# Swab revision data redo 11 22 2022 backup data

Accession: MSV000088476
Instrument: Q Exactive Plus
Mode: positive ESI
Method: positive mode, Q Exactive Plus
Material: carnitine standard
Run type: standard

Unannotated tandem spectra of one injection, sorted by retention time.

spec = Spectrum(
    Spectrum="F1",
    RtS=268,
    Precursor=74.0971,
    mz=[74.097,56.050,57.034,57.046,57.071],
    rel=[100,37,15,10,9]
)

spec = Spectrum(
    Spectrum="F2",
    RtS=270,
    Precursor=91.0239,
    mz=[73.085,65.039],
    rel=[100,36]
)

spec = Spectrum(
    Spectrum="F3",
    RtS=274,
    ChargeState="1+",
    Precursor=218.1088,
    mz=[218.109,203.086,202.078],
    rel=[100,52,7]
)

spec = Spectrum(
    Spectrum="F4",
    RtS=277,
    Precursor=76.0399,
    mz=[76.040,58.030,58.066,59.037,71.637,56.050],
    rel=[100,28,16,4,2,1]
)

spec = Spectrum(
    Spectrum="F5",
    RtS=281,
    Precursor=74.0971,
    mz=[74.097,56.050,57.034,57.045,57.071,71.487],
    rel=[100,39,14,11,9,2]
)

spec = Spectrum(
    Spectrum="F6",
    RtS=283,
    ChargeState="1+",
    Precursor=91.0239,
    mz=[73.085,65.039],
    rel=[100,45]
)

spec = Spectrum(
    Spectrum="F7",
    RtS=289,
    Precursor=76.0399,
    mz=[76.040,58.029,58.066,59.037,62.233,50.613,71.078],
    rel=[100,24,17,3,1,1,1]
)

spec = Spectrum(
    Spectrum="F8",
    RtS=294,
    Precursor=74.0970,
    mz=[74.097,56.050,57.034,57.045,57.071],
    rel=[100,39,14,11,10]
)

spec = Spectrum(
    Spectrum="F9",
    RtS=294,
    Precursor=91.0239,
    mz=[73.085,65.039,66.902],
    rel=[100,58,15]
)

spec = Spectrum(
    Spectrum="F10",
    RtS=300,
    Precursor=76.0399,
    mz=[76.040,58.030,58.066,59.037,66.862],
    rel=[100,26,18,2,1]
)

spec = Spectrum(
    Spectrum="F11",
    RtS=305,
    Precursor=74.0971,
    mz=[74.097,56.050,57.034,57.046,57.071],
    rel=[100,41,15,11,8]
)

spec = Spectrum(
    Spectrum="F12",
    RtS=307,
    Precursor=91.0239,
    mz=[73.085,65.039,52.008],
    rel=[100,49,18]
)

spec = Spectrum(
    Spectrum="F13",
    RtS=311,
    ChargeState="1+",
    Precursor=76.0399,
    mz=[76.040,58.029,58.066,71.683,59.037,66.871],
    rel=[100,26,15,3,2,1]
)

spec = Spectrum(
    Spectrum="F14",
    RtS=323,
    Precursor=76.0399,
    mz=[76.040,58.029,58.066,59.037,66.841],
    rel=[100,24,15,2,1]
)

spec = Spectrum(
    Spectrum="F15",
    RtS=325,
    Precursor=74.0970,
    mz=[74.097,56.050,57.045,57.034,57.071],
    rel=[100,34,13,11,8]
)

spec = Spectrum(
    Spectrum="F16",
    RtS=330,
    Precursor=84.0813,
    mz=[84.081,56.050],
    rel=[100,56]
)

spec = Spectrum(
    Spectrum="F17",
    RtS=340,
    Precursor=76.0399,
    mz=[76.040,58.029,58.066,71.637,59.037,52.690,65.730,67.399],
    rel=[100,24,16,3,2,1,1,1]
)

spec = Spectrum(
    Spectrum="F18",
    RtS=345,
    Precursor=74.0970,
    mz=[74.097,56.050,57.045,57.034,57.071,71.067,70.066],
    rel=[100,39,17,15,9,2,2]
)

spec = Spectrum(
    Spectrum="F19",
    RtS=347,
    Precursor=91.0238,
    mz=[73.085,65.039],
    rel=[100,31]
)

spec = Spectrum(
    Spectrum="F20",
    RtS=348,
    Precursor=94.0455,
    mz=[71.030,62.025],
    rel=[100,32]
)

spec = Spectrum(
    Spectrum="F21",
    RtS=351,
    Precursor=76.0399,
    mz=[76.040,58.030,58.066,71.637],
    rel=[100,30,18,2]
)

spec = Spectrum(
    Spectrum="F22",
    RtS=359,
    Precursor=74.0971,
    mz=[74.097,56.050,57.045,57.034,57.071],
    rel=[100,35,19,13,7]
)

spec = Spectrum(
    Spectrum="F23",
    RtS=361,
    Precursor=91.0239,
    mz=[73.085,65.039,72.929,66.904],
    rel=[100,44,21,18]
)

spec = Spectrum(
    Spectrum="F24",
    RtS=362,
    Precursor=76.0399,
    mz=[76.040,58.029,58.066,71.740,59.037],
    rel=[100,26,19,3,2]
)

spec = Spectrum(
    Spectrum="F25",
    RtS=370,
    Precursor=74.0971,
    mz=[74.097,56.050,57.045,57.034,57.071],
    rel=[100,33,21,14,7]
)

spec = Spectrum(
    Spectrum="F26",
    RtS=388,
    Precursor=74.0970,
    mz=[74.097,56.050,57.046,57.034,57.071,70.066],
    rel=[100,34,29,15,7,2]
)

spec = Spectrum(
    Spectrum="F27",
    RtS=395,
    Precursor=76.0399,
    mz=[76.040,58.029,58.066,71.736,74.184],
    rel=[100,23,17,1,1]
)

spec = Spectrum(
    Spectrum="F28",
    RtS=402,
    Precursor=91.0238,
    mz=[73.085,65.039],
    rel=[100,45]
)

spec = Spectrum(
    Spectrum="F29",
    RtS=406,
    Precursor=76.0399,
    mz=[76.040,58.029,58.066,72.261,62.153,60.276,62.667,55.171],
    rel=[100,25,19,2,1,1,1,1]
)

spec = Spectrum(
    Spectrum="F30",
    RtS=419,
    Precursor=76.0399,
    mz=[76.040,58.029,58.066,71.345,64.806],
    rel=[100,24,14,3,1]
)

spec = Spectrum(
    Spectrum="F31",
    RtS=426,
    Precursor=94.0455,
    mz=[71.030,62.025,80.035,53.039],
    rel=[100,21,11,6]
)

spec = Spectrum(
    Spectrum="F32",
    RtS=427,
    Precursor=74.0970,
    mz=[74.097,57.045,56.050,57.034,57.071,58.066,59.074,71.500],
    rel=[100,43,29,12,6,5,4,2]
)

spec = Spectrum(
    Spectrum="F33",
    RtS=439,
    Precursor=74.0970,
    mz=[74.097,57.045,56.050,58.066,57.034,59.074,57.071],
    rel=[100,54,21,8,7,5,5]
)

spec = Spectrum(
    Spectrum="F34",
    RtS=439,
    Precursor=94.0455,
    mz=[71.030,62.025,80.035,72.927],
    rel=[100,23,11,7]
)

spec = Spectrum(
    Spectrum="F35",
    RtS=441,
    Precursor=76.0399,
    mz=[76.040,58.030,58.066,70.288,70.292,60.258,56.151,59.521,53.551],
    rel=[100,22,14,3,2,1,1,1,1]
)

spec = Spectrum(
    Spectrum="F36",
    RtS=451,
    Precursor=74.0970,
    mz=[74.097,57.045,56.050,58.066,57.034,59.074,57.071],
    rel=[100,44,16,9,8,6,4]
)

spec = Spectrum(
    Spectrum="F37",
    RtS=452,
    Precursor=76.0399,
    mz=[76.040,58.029,58.066,71.776,67.343],
    rel=[100,29,16,2,1]
)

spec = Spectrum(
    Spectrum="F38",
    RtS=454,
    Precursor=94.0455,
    mz=[71.030,62.024,53.039],
    rel=[100,31,9]
)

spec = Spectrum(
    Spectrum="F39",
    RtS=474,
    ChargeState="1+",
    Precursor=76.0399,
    mz=[76.040,58.029,58.066,71.291,71.287,71.061,57.879],
    rel=[100,20,13,3,2,1,1]
)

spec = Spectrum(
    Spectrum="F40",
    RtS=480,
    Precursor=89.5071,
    mz=[72.081,72.045,73.029,70.066],
    rel=[100,32,8,5]
)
